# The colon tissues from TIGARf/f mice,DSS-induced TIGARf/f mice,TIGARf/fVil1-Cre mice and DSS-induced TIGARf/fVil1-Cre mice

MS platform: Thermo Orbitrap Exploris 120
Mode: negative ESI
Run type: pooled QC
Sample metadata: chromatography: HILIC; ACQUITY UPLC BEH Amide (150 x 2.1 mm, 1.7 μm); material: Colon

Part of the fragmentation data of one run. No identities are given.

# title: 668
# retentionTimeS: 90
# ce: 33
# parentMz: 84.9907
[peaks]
84.9907 : 100
57.9934 : 10
55.9542 : 2

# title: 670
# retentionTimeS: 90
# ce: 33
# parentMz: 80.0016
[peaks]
80.0016 : 100
62.9620 : 2
59.8645 : 1
58.8102 : 2
52.3960 : 2

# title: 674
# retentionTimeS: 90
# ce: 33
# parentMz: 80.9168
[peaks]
81.0333 : 4
81.0048 : 5
80.9987 : 3
80.9652 : 31
80.9168 : 100

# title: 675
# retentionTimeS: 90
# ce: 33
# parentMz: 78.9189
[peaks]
79.0176 : 45
78.9188 : 100

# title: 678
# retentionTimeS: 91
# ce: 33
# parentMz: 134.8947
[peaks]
134.8947 : 100
108.0315 : 12
99.9261 : 2
93.0206 : 8
92.0255 : 3
66.0098 : 19
65.9985 : 3
65.0147 : 1

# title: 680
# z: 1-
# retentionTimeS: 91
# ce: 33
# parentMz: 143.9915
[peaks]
143.9915 : 3
61.9883 : 100

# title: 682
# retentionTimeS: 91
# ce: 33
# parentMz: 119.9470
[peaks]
119.9469 : 23
93.0206 : 48
66.0097 : 6
61.9884 : 100

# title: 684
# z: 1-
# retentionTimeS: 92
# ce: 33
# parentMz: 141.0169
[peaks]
141.0170 : 10
59.0138 : 100

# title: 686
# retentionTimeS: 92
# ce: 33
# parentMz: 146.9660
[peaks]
146.9661 : 13
61.9884 : 100

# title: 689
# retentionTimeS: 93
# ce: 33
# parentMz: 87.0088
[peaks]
87.0088 : 100
65.1725 : 3
59.0139 : 15

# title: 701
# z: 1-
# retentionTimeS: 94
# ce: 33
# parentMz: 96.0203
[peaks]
96.0204 : 100
82.9607 : 4

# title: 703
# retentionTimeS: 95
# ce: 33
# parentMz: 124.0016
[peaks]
120.9791 : 40
79.9574 : 100
59.0137 : 81

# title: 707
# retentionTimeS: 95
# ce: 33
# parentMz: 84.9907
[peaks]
84.9907 : 100
81.9317 : 2
57.9935 : 6

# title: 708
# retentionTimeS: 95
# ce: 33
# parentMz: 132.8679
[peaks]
132.8679 : 100
82.8899 : 3
80.9788 : 3
59.0139 : 5

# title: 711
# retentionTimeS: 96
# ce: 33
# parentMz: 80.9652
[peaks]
81.0332 : 3
81.0047 : 4
80.9652 : 49
80.9168 : 100

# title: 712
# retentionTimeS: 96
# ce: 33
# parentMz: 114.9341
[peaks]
114.9341 : 100
97.9315 : 16
97.0296 : 7
71.0504 : 4
69.0346 : 8

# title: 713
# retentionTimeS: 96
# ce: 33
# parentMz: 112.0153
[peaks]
112.0151 : 100
68.9957 : 27

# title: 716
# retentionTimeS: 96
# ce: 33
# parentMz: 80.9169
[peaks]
81.0331 : 2
81.0042 : 2
80.9652 : 51
80.9168 : 100

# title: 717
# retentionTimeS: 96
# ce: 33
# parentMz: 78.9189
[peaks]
78.9189 : 100
65.1277 : 3

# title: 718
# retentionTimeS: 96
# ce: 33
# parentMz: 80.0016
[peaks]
80.0016 : 100
60.9916 : 2
50.8041 : 1
50.2948 : 2

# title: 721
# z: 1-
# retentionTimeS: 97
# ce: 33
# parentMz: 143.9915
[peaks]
143.9917 : 3
61.9883 : 100

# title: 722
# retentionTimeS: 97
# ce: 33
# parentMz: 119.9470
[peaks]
119.9471 : 20
93.0207 : 72
66.0098 : 10
61.9884 : 100

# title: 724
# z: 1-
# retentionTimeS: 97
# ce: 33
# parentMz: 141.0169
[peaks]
141.0168 : 9
59.0138 : 100

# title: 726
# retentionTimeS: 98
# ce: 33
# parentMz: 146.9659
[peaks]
146.9659 : 12
61.9883 : 100

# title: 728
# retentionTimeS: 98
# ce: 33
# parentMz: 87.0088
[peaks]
87.0087 : 100
62.5275 : 3
62.1255 : 3

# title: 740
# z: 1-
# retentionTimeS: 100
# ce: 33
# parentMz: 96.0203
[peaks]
96.0204 : 100
90.9058 : 4

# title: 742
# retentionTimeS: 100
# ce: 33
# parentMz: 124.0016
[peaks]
95.1151 : 50
79.9575 : 100
59.0139 : 82

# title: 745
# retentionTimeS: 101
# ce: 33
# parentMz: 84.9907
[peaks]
84.9908 : 100
82.0431 : 5
57.9933 : 27

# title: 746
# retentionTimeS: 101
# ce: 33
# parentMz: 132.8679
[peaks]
132.8680 : 100
73.9944 : 2

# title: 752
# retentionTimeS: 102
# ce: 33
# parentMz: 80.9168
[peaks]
80.9168 : 100
62.0131 : 2
56.0203 : 2

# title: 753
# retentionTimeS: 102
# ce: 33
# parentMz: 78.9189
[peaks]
78.9189 : 100
67.2462 : 2
66.4885 : 2

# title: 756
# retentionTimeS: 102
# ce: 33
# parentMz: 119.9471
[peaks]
119.9469 : 22
93.0206 : 29
66.0098 : 5
61.9883 : 100

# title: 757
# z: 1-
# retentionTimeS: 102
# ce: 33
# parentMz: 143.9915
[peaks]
143.9920 : 3
61.9883 : 100

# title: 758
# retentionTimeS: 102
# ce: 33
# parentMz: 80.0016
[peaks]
80.0016 : 100
50.3774 : 1

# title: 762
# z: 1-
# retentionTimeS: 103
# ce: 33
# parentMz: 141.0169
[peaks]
141.0171 : 9
59.0139 : 100

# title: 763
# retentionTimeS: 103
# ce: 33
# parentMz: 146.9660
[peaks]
146.9661 : 11
61.9884 : 100

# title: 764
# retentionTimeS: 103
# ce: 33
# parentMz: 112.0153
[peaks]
112.0153 : 100
68.9959 : 25

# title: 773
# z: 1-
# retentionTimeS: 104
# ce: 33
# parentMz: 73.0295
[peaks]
73.0295 : 100
50.8984 : 2

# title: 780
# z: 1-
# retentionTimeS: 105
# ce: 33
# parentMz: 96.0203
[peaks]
96.0457 : 4
96.0204 : 100
96.0091 : 26
95.9522 : 44

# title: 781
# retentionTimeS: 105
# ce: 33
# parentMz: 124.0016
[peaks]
124.0025 : 100
79.9573 : 50
59.0139 : 83
